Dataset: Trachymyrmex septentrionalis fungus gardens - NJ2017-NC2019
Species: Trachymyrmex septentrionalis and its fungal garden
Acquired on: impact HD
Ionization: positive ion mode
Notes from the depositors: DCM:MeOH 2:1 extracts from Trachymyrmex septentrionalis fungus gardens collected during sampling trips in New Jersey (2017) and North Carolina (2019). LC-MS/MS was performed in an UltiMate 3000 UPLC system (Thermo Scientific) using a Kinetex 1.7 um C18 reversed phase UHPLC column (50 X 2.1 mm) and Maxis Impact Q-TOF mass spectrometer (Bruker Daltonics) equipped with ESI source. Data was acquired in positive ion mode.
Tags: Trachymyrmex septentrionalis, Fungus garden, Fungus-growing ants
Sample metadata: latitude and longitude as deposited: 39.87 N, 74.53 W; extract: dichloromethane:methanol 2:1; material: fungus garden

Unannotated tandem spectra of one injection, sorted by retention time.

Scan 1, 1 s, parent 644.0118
picco 518.004: 4
picco 562.007: 7
picco 602.020: 38
picco 644.009: 100

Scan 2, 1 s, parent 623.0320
picco 289.930: 5
picco 291.924: 4
picco 331.943: 11
picco 351.950: 6
picco 393.963: 20
picco 413.969: 11
picco 415.966: 13
picco 455.982: 18
picco 457.979: 5
picco 475.990: 19
picco 477.984: 31
picco 478.981: 5
picco 540.004: 87
picco 541.006: 9
picco 558.015: 26
picco 623.032: 100

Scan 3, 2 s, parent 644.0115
picco 602.021: 23
picco 603.031: 5
picco 644.011: 100

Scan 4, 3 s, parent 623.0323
picco 269.922: 4
picco 289.931: 4
picco 290.915: 4
picco 331.943: 9
picco 351.951: 7
picco 393.964: 18
picco 395.959: 4
picco 413.970: 12
picco 415.966: 10
picco 455.982: 16
picco 457.979: 6
picco 475.990: 18
picco 477.986: 32
picco 540.005: 82
picco 541.006: 9
picco 558.015: 28
picco 559.017: 4
picco 623.032: 100

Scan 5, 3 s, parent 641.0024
picco 327.491: 16
picco 602.026: 100
picco 603.018: 20
picco 640.999: 20

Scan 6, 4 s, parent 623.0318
picco 269.922: 4
picco 289.930: 5
picco 331.942: 9
picco 351.950: 7
picco 393.963: 17
picco 413.970: 11
picco 415.966: 11
picco 455.982: 15
picco 457.979: 5
picco 475.989: 17
picco 477.985: 32
picco 540.004: 85
picco 541.005: 9
picco 558.014: 25
picco 623.032: 100

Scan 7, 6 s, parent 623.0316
picco 269.922: 4
picco 287.934: 4
picco 289.930: 5
picco 331.943: 9
picco 351.950: 7
picco 393.963: 19
picco 413.971: 11
picco 415.966: 11
picco 455.982: 17
picco 457.977: 5
picco 475.989: 19
picco 477.985: 33
picco 478.984: 4
picco 540.004: 79
picco 541.006: 7
picco 558.016: 26
picco 623.031: 100

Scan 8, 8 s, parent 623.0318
picco 287.934: 4
picco 289.930: 5
picco 290.913: 4
picco 331.943: 11
picco 351.951: 7
picco 373.955: 4
picco 393.962: 18
picco 413.969: 12
picco 415.965: 11
picco 455.982: 17
picco 457.977: 5
picco 475.990: 18
picco 477.984: 35
picco 478.983: 4
picco 540.004: 86
picco 541.006: 9
picco 558.016: 25
picco 623.032: 100

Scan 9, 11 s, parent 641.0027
picco 540.013: 18
picco 602.021: 100
picco 603.019: 20
picco 641.009: 17

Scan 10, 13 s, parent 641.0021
picco 602.022: 100
picco 603.034: 17
picco 622.024: 14

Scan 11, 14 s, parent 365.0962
picco 138.996: 2
picco 157.009: 2
picco 175.024: 2
picco 193.034: 3
picco 203.032: 39
picco 204.040: 2
picco 205.048: 2
picco 211.002: 3
picco 211.047: 4
picco 229.014: 5
picco 232.979: 2
picco 235.050: 5
picco 249.066: 3
picco 250.067: 2
picco 327.104: 11
picco 328.103: 4
picco 329.102: 2
picco 365.096: 100

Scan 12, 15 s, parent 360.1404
picco 68.995: 4
picco 72.991: 3
picco 80.997: 8
picco 84.993: 100
picco 85.996: 5
picco 91.004: 5
picco 96.995: 40
picco 99.011: 7
picco 100.992: 3
picco 108.996: 22
picco 115.008: 8
picco 127.010: 69
picco 128.012: 3
picco 145.023: 84
picco 146.026: 4
picco 163.035: 19
picco 205.047: 9
picco 206.051: 3

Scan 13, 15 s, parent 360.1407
picco 68.995: 7
picco 72.990: 3
picco 80.997: 5
picco 84.993: 100
picco 85.997: 4
picco 87.008: 5
picco 91.003: 6
picco 96.995: 32
picco 99.011: 7
picco 108.997: 22
picco 115.008: 8
picco 127.010: 55
picco 128.013: 3
picco 145.023: 70
picco 146.027: 3
picco 163.036: 16
picco 205.049: 6
picco 239.028: 3

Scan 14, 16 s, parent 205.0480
picco 84.008: 9
picco 84.993: 100
picco 85.997: 6
picco 88.051: 12
picco 96.010: 9
picco 98.027: 9
picco 100.043: 4
picco 102.975: 4
picco 118.056: 37
picco 126.026: 6
picco 128.041: 4
picco 130.990: 5
picco 138.027: 9
picco 142.994: 5
picco 144.037: 5
picco 144.075: 19
picco 145.008: 5
picco 145.023: 6

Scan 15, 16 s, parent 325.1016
picco 68.995: 3
picco 84.992: 54
picco 87.008: 4
picco 96.995: 18
picco 99.010: 4
picco 103.004: 3
picco 108.997: 7
picco 113.994: 3
picco 114.921: 2
picco 115.009: 5
picco 123.000: 3
picco 124.011: 3
picco 127.010: 21
picco 145.023: 21
picco 171.035: 3
picco 172.025: 12
picco 175.034: 100
picco 176.039: 3

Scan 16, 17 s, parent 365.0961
picco 96.995: 3
picco 136.036: 3
picco 138.029: 3
picco 175.035: 24
picco 203.033: 31
picco 214.050: 4
picco 232.980: 4
picco 236.130: 3
picco 363.114: 10
picco 365.095: 100

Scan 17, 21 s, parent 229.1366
picco 70.026: 22
picco 84.045: 6
picco 84.924: 3
picco 86.024: 3
picco 93.035: 4
picco 96.047: 16
picco 96.995: 6
picco 114.025: 11
picco 114.059: 7
picco 124.047: 6
picco 138.051: 3
picco 142.059: 100
picco 143.062: 7
picco 165.077: 6
picco 170.059: 4
picco 172.078: 4
picco 229.136: 96

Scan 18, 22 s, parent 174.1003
picco 68.995: 8
picco 69.998: 4
picco 70.027: 5
picco 71.022: 41
picco 72.022: 5
picco 83.013: 4
picco 86.025: 44
picco 87.009: 100
picco 88.053: 7
picco 111.025: 15
picco 174.101: 90

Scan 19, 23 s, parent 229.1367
picco 70.027: 14
picco 84.007: 2
picco 84.046: 3
picco 95.017: 2
picco 96.048: 7
picco 97.052: 2
picco 98.027: 3
picco 114.024: 13
picco 114.060: 7
picco 124.047: 4
picco 126.062: 5
picco 130.059: 3
picco 142.059: 81
picco 143.065: 4
picco 170.056: 3
picco 182.107: 2
picco 229.136: 100

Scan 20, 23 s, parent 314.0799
picco 96.996: 12
picco 98.943: 5
picco 124.011: 3
picco 136.034: 100
picco 137.036: 9
picco 150.028: 3
picco 156.952: 3
picco 161.003: 3
picco 164.032: 16
picco 178.052: 5

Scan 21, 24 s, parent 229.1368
picco 70.026: 16
picco 79.019: 2
picco 96.047: 5
picco 98.027: 2
picco 100.039: 2
picco 114.024: 6
picco 114.061: 6
picco 116.039: 5
picco 124.045: 7
picco 142.059: 100
picco 143.063: 6
picco 170.058: 8
picco 172.075: 2
picco 229.136: 87

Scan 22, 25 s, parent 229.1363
picco 70.026: 19
picco 96.047: 5
picco 114.024: 5
picco 114.059: 5
picco 116.040: 3
picco 119.055: 3
picco 124.047: 7
picco 126.063: 3
picco 138.026: 3
picco 142.059: 100
picco 143.062: 5
picco 170.057: 3
picco 229.136: 80

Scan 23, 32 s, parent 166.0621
picco 79.017: 4
picco 84.923: 9
picco 91.020: 7
picco 93.035: 10
picco 95.016: 3
picco 102.013: 5
picco 103.021: 80
picco 104.024: 7
picco 107.017: 8
picco 118.033: 3
picco 119.041: 3
picco 120.050: 100
picco 121.054: 15
picco 124.059: 3

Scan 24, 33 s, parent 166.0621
picco 76.999: 2
picco 79.017: 10
picco 84.923: 13
picco 91.020: 13
picco 93.036: 5
picco 95.013: 3
picco 103.021: 100
picco 104.024: 4
picco 105.011: 3
picco 107.017: 3
picco 108.022: 2
picco 118.037: 2
picco 120.051: 99
picco 121.053: 5
picco 124.056: 2

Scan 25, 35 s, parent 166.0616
picco 79.017: 5
picco 84.924: 25
picco 91.019: 17
picco 93.034: 11
picco 103.021: 100
picco 104.025: 5
picco 118.034: 8
picco 120.051: 90
picco 121.055: 6
picco 124.056: 6

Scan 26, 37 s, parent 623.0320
picco 269.921: 5
picco 289.930: 7
picco 291.926: 4
picco 329.948: 5
picco 331.943: 11
picco 351.950: 9
picco 353.946: 5
picco 393.963: 23
picco 413.970: 15
picco 415.965: 12
picco 455.983: 18
picco 457.978: 7
picco 475.990: 20
picco 477.985: 38
picco 540.004: 97
picco 541.006: 13
picco 558.015: 30
picco 623.031: 100

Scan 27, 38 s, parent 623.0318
picco 289.930: 7
picco 290.914: 4
picco 329.947: 4
picco 331.943: 10
picco 351.949: 10
picco 353.946: 5
picco 393.963: 21
picco 413.970: 12
picco 415.966: 13
picco 455.982: 18
picco 457.979: 5
picco 475.989: 21
picco 477.985: 33
picco 540.004: 88
picco 541.006: 11
picco 558.015: 30
picco 559.016: 4
picco 623.032: 100

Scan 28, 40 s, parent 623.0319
picco 289.928: 7
picco 291.925: 5
picco 329.948: 5
picco 331.942: 12
picco 351.951: 9
picco 353.945: 6
picco 393.963: 21
picco 395.960: 5
picco 413.970: 13
picco 415.966: 13
picco 455.981: 19
picco 457.979: 6
picco 475.989: 21
picco 477.985: 37
picco 540.004: 91
picco 541.006: 10
picco 558.015: 30
picco 623.031: 100

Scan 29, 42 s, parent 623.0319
picco 269.921: 4
picco 287.933: 4
picco 289.931: 6
picco 329.948: 4
picco 331.943: 10
picco 351.949: 9
picco 393.963: 18
picco 395.957: 4
picco 413.970: 12
picco 415.967: 13
picco 455.982: 17
picco 457.978: 5
picco 475.989: 18
picco 477.985: 31
picco 540.004: 86
picco 541.006: 9
picco 558.015: 27
picco 623.032: 100

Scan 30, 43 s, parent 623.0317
picco 269.921: 4
picco 289.930: 7
picco 331.942: 12
picco 333.938: 4
picco 351.950: 8
picco 353.944: 5
picco 393.963: 19
picco 395.958: 5
picco 413.970: 11
picco 415.966: 11
picco 455.983: 18
picco 457.978: 6
picco 475.989: 19
picco 477.984: 37
picco 540.003: 88
picco 541.006: 10
picco 558.015: 27
picco 623.032: 100

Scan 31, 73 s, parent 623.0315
picco 269.923: 4
picco 289.930: 6
picco 290.914: 4
picco 291.924: 5
picco 331.944: 12
picco 351.949: 8
picco 373.956: 4
picco 393.963: 20
picco 413.970: 16
picco 415.965: 12
picco 455.982: 21
picco 457.979: 6
picco 475.989: 21
picco 477.985: 34
picco 540.004: 90
picco 541.005: 9
picco 558.016: 32
picco 623.032: 100

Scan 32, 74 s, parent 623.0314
picco 125.962: 4
picco 269.922: 4
picco 287.934: 4
picco 289.930: 6
picco 291.925: 4
picco 331.943: 11
picco 351.951: 8
picco 393.963: 20
picco 413.970: 14
picco 415.966: 11
picco 455.983: 19
picco 457.976: 6
picco 475.990: 21
picco 477.985: 35
picco 540.004: 95
picco 541.008: 10
picco 558.015: 32
picco 623.031: 100

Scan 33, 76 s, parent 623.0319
picco 269.923: 5
picco 289.930: 5
picco 331.942: 11
picco 333.939: 5
picco 351.951: 9
picco 353.946: 5
picco 393.963: 23
picco 395.960: 4
picco 413.971: 13
picco 415.966: 14
picco 455.982: 20
picco 457.979: 7
picco 475.990: 20
picco 477.985: 36
picco 540.004: 94
picco 541.005: 10
picco 558.014: 30
picco 623.031: 100

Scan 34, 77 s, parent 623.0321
picco 289.928: 7
picco 290.914: 5
picco 291.925: 5
picco 331.943: 12
picco 351.951: 8
picco 373.956: 5
picco 393.963: 18
picco 413.970: 12
picco 415.965: 13
picco 455.982: 15
picco 457.977: 5
picco 475.989: 19
picco 477.984: 39
picco 478.984: 4
picco 540.004: 92
picco 541.005: 11
picco 558.015: 29
picco 623.032: 100

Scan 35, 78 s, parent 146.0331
picco 91.019: 17
picco 104.017: 14
picco 117.027: 8
picco 118.032: 12
picco 119.041: 4
picco 128.019: 8
picco 146.033: 100

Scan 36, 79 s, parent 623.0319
picco 269.923: 5
picco 287.933: 4
picco 289.931: 7
picco 331.943: 11
picco 351.950: 8
picco 393.963: 20
picco 395.960: 4
picco 413.970: 14
picco 415.967: 10
picco 455.983: 19
picco 457.978: 6
picco 475.990: 20
picco 477.985: 38
picco 478.981: 4
picco 540.004: 88
picco 541.006: 9
picco 558.015: 25
picco 623.032: 100

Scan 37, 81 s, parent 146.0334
picco 91.020: 17
picco 103.978: 5
picco 104.018: 8
picco 117.027: 12
picco 118.034: 9
picco 128.020: 16
picco 146.033: 100

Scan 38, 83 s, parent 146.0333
picco 91.019: 9
picco 98.969: 5
picco 104.017: 7
picco 117.027: 15
picco 128.020: 7
picco 129.023: 6
picco 146.033: 100

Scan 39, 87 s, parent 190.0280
picco 89.003: 10
picco 116.018: 36
picco 117.023: 3
picco 134.030: 2
picco 144.018: 39
picco 145.021: 4
picco 162.030: 100
picco 163.033: 10

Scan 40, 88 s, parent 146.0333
picco 77.001: 6
picco 91.020: 9
picco 92.016: 5
picco 104.016: 6
picco 117.025: 19
picco 118.033: 11
picco 128.019: 7
picco 146.033: 100

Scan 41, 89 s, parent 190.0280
picco 89.004: 9
picco 116.019: 29
picco 144.018: 29
picco 145.021: 3
picco 162.030: 100
picco 163.034: 8
picco 190.027: 3

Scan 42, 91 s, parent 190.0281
picco 89.003: 9
picco 116.018: 29
picco 117.023: 2
picco 134.030: 2
picco 144.017: 36
picco 145.021: 2
picco 162.030: 100
picco 163.033: 7
picco 190.028: 2

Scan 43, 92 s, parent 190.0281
picco 89.004: 10
picco 116.019: 30
picco 117.023: 2
picco 134.032: 2
picco 144.017: 33
picco 145.020: 3
picco 162.030: 100
picco 163.033: 9
picco 190.028: 2

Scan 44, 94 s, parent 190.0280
picco 89.004: 7
picco 116.019: 29
picco 117.024: 3
picco 144.017: 38
picco 145.020: 4
picco 162.030: 100
picco 163.033: 5
picco 190.026: 3

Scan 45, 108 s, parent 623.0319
picco 269.921: 4
picco 289.929: 6
picco 290.916: 5
picco 329.947: 4
picco 331.943: 14
picco 351.950: 9
picco 353.946: 4
picco 373.957: 4
picco 393.964: 21
picco 413.969: 14
picco 415.965: 14
picco 455.982: 17
picco 475.989: 24
picco 477.985: 36
picco 540.003: 87
picco 541.008: 10
picco 558.014: 29
picco 623.032: 100

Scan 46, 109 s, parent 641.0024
picco 327.498: 20
picco 602.025: 100
picco 603.032: 23

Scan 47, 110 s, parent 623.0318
picco 287.934: 4
picco 289.929: 6
picco 290.913: 5
picco 331.943: 9
picco 351.951: 8
picco 393.962: 17
picco 395.957: 4
picco 413.971: 14
picco 415.965: 12
picco 455.982: 18
picco 457.978: 7
picco 475.989: 19
picco 477.985: 32
picco 478.983: 4
picco 540.004: 85
picco 541.007: 9
picco 558.014: 28
picco 623.032: 100

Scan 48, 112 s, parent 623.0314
picco 289.930: 5
picco 331.943: 11
picco 351.950: 7
picco 353.946: 4
picco 373.957: 4
picco 393.962: 19
picco 395.959: 4
picco 413.970: 12
picco 415.966: 12
picco 455.983: 17
picco 457.977: 6
picco 475.990: 17
picco 477.985: 31
picco 478.986: 4
picco 540.004: 88
picco 541.006: 10
picco 558.015: 27
picco 623.032: 100

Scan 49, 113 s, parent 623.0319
picco 287.935: 5
picco 289.930: 7
picco 331.944: 12
picco 351.950: 7
picco 373.956: 5
picco 393.963: 22
picco 395.959: 4
picco 413.970: 14
picco 415.964: 12
picco 455.984: 17
picco 457.978: 5
picco 475.990: 21
picco 477.985: 35
picco 478.986: 5
picco 540.004: 92
picco 541.007: 10
picco 558.015: 30
picco 623.032: 100

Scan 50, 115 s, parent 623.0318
picco 125.962: 4
picco 289.929: 6
picco 331.943: 10
picco 351.951: 6
picco 353.946: 4
picco 393.963: 19
picco 395.960: 4
picco 413.971: 14
picco 415.966: 12
picco 455.982: 20
picco 457.980: 6
picco 475.989: 18
picco 477.985: 31
picco 540.004: 92
picco 541.006: 11
picco 558.015: 29
picco 623.032: 100

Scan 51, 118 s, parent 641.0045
picco 540.016: 18
picco 602.024: 100

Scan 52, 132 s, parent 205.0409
picco 92.013: 5
picco 105.037: 5
picco 120.015: 8
picco 129.016: 9
picco 129.997: 6
picco 132.018: 5
picco 147.029: 100
picco 148.015: 11
picco 156.950: 5
picco 205.040: 21

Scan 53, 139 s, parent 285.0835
picco 72.991: 6
picco 91.019: 9
picco 105.037: 6
picco 119.056: 5
picco 121.035: 8
picco 123.014: 7
picco 124.055: 5
picco 131.058: 5
picco 135.014: 6
picco 149.034: 26
picco 151.013: 100
picco 152.011: 6
picco 165.029: 5
picco 167.046: 6
picco 179.045: 12
picco 239.039: 15
picco 239.071: 6
picco 283.102: 10

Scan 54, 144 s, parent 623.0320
picco 269.921: 4
picco 289.930: 7
picco 290.913: 4
picco 331.944: 11
picco 351.950: 8
picco 353.946: 4
picco 393.963: 20
picco 395.959: 5
picco 413.971: 12
picco 415.966: 12
picco 455.982: 18
picco 457.978: 6
picco 475.990: 19
picco 477.985: 32
picco 540.004: 84
picco 541.006: 9
picco 558.015: 27
picco 623.031: 100

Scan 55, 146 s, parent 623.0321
picco 287.935: 5
picco 289.929: 7
picco 290.915: 5
picco 331.943: 13
picco 333.939: 4
picco 351.951: 9
picco 373.955: 5
picco 393.963: 23
picco 413.970: 15
picco 415.966: 13
picco 455.983: 18
picco 457.978: 6
picco 475.989: 22
picco 477.985: 40
picco 540.004: 94
picco 541.007: 11
picco 558.015: 29
picco 623.032: 100

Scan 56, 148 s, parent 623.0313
picco 289.930: 6
picco 290.914: 5
picco 291.926: 4
picco 331.944: 12
picco 351.950: 8
picco 353.946: 5
picco 393.963: 22
picco 395.958: 5
picco 413.969: 15
picco 415.966: 12
picco 455.982: 19
picco 457.979: 6
picco 475.989: 20
picco 477.985: 35
picco 540.004: 88
picco 541.006: 12
picco 558.016: 29
picco 623.031: 100

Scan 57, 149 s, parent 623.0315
picco 125.962: 4
picco 287.934: 4
picco 289.931: 6
picco 331.943: 10
picco 351.951: 8
picco 353.946: 4
picco 373.954: 4
picco 393.963: 19
picco 413.970: 13
picco 415.965: 12
picco 455.982: 18
picco 457.979: 6
picco 475.989: 19
picco 477.985: 30
picco 540.004: 84
picco 541.006: 10
picco 558.015: 27
picco 623.032: 100

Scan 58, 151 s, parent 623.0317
picco 125.963: 4
picco 287.934: 4
picco 289.930: 6
picco 331.943: 9
picco 351.950: 7
picco 393.963: 18
picco 395.959: 4
picco 413.971: 13
picco 415.966: 11
picco 455.982: 16
picco 457.977: 5
picco 475.988: 19
picco 477.985: 34
picco 478.982: 4
picco 540.004: 83
picco 541.008: 9
picco 558.015: 28
picco 623.032: 100

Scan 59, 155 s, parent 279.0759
picco 92.014: 23
picco 93.023: 4
picco 95.026: 3
picco 108.012: 59
picco 109.015: 3
picco 110.027: 3
picco 122.042: 4
picco 123.049: 3
picco 124.057: 100
picco 125.061: 13
picco 155.986: 42
picco 186.010: 27
picco 187.011: 3
picco 196.066: 3
picco 204.023: 58
picco 205.026: 3
picco 213.094: 23
picco 279.075: 13

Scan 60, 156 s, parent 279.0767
picco 64.999: 4
picco 92.015: 28
picco 95.026: 6
picco 108.012: 61
picco 109.016: 3
picco 110.029: 3
picco 122.041: 9
picco 124.057: 100
picco 125.042: 3
picco 125.060: 6
picco 155.986: 42
picco 156.990: 3
picco 186.011: 25
picco 204.023: 52
picco 205.026: 3
picco 213.093: 22
picco 214.095: 3
picco 279.077: 11

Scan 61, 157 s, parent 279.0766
picco 64.999: 3
picco 92.015: 29
picco 93.022: 5
picco 95.026: 4
picco 108.012: 59
picco 122.041: 7
picco 123.048: 4
picco 124.057: 100
picco 125.042: 6
picco 125.060: 6
picco 155.986: 46
picco 156.990: 3
picco 186.011: 23
picco 204.023: 53
picco 205.027: 5
picco 213.095: 17
picco 214.096: 3
picco 279.076: 9

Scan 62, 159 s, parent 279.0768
picco 92.015: 26
picco 93.022: 4
picco 95.027: 5
picco 108.012: 57
picco 109.014: 5
picco 110.028: 4
picco 122.042: 13
picco 123.049: 5
picco 124.057: 100
picco 125.041: 3
picco 125.061: 11
picco 143.058: 3
picco 155.985: 41
picco 156.988: 5
picco 186.012: 29
picco 204.023: 52
picco 213.093: 18
picco 279.076: 7

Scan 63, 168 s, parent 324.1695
picco 105.036: 4
picco 111.049: 5
picco 120.050: 11
picco 124.009: 4
picco 133.037: 4
picco 148.015: 4
picco 167.046: 4
picco 173.111: 5
picco 181.062: 4
picco 187.090: 5
picco 205.053: 4
picco 241.084: 4
picco 262.125: 6
picco 278.164: 6
picco 306.158: 100
picco 307.161: 15
picco 322.156: 4
picco 324.169: 46

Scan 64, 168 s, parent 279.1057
picco 91.019: 6
picco 107.052: 5
picco 108.011: 6
picco 119.989: 6
picco 120.051: 14
picco 124.057: 10
picco 158.032: 6
picco 163.986: 6
picco 169.028: 6
picco 192.004: 5
picco 203.985: 18
picco 206.038: 5
picco 219.009: 10
picco 221.060: 5
picco 247.978: 10
picco 263.002: 100
picco 265.993: 7
picco 279.104: 10

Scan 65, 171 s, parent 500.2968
picco 80.997: 1
picco 102.057: 1
picco 134.069: 3
picco 135.078: 3
picco 162.075: 2
picco 185.054: 2
picco 217.062: 1
picco 219.046: 2
picco 237.090: 1
picco 242.160: 1
picco 281.141: 1
picco 375.170: 2
picco 482.286: 21
picco 483.291: 8
picco 497.167: 2
picco 497.234: 3
picco 498.271: 2
picco 500.297: 100

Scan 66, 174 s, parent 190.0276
picco 79.018: 5
picco 89.002: 6
picco 91.018: 4
picco 92.014: 4
picco 116.019: 43
picco 123.938: 4
picco 128.023: 6
picco 132.015: 5
picco 134.034: 6
picco 144.017: 46
picco 172.016: 100
picco 173.019: 11
picco 190.028: 51

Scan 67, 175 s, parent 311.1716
picco 81.034: 6
picco 91.018: 5
picco 93.034: 6
picco 105.037: 10
picco 117.039: 7
picco 119.056: 6
picco 135.052: 5
picco 136.048: 7
picco 143.058: 6
picco 145.073: 5
picco 147.088: 6
picco 163.088: 5
picco 173.106: 5
picco 189.068: 6
picco 231.120: 5
picco 309.120: 5
picco 309.153: 12
picco 311.171: 100

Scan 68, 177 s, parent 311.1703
picco 95.053: 6
picco 99.011: 5
picco 105.039: 7
picco 119.053: 10
picco 121.071: 10
picco 143.055: 9
picco 145.034: 6
picco 145.077: 8
picco 147.059: 7
picco 147.090: 6
picco 151.002: 5
picco 157.072: 6
picco 161.072: 5
picco 207.116: 7
picco 217.103: 5
picco 247.070: 5
picco 309.151: 10
picco 311.170: 100

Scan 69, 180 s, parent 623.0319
picco 269.921: 5
picco 289.930: 6
picco 331.943: 11
picco 333.939: 5
picco 351.949: 7
picco 353.946: 4
picco 373.956: 4
picco 393.963: 20
picco 413.970: 13
picco 415.966: 11
picco 455.981: 16
picco 457.978: 5
picco 475.989: 19
picco 477.985: 35
picco 540.004: 88
picco 541.008: 9
picco 558.015: 29
picco 623.031: 100

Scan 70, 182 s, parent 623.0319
picco 269.921: 5
picco 287.933: 5
picco 289.929: 6
picco 329.945: 5
picco 331.943: 11
picco 351.950: 9
picco 353.944: 5
picco 393.963: 24
picco 413.969: 14
picco 415.965: 12
picco 455.981: 18
picco 457.977: 6
picco 475.989: 23
picco 477.984: 36
picco 540.004: 98
picco 541.006: 11
picco 558.016: 32
picco 623.032: 100

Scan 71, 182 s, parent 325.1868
picco 79.016: 4
picco 119.058: 7
picco 123.051: 4
picco 133.073: 4
picco 145.074: 5
picco 147.052: 4
picco 151.015: 3
picco 175.087: 4
picco 205.060: 3
picco 227.086: 3
picco 233.138: 3
picco 249.124: 3
picco 263.108: 3
picco 270.192: 4
picco 307.175: 7
picco 323.135: 13
picco 323.169: 8
picco 325.187: 100

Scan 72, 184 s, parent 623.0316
picco 287.934: 4
picco 289.930: 7
picco 331.942: 9
picco 351.951: 9
picco 353.946: 4
picco 393.963: 20
picco 395.959: 4
picco 413.969: 12
picco 415.965: 13
picco 455.982: 19
picco 457.978: 6
picco 475.989: 20
picco 477.984: 35
picco 540.003: 93
picco 541.006: 11
picco 558.015: 31
picco 623.032: 100

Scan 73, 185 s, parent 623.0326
picco 287.934: 4
picco 289.930: 7
picco 331.943: 12
picco 333.938: 4
picco 351.950: 10
picco 353.945: 5
picco 393.963: 23
picco 413.970: 14
picco 415.966: 13
picco 455.983: 19
picco 457.978: 6
picco 475.990: 21
picco 477.985: 40
picco 478.986: 5
picco 540.004: 100
picco 541.005: 9
picco 558.015: 30
picco 623.032: 100

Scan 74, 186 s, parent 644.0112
picco 151.013: 5
picco 165.035: 5
picco 207.079: 94
picco 208.083: 6
picco 283.117: 6
picco 311.180: 6
picco 333.120: 100
picco 334.122: 9
picco 335.135: 8
picco 337.146: 9
picco 347.119: 5
picco 353.174: 6
picco 355.161: 10
picco 377.153: 6
picco 385.084: 6
picco 387.214: 5
picco 468.187: 6
picco 644.002: 14
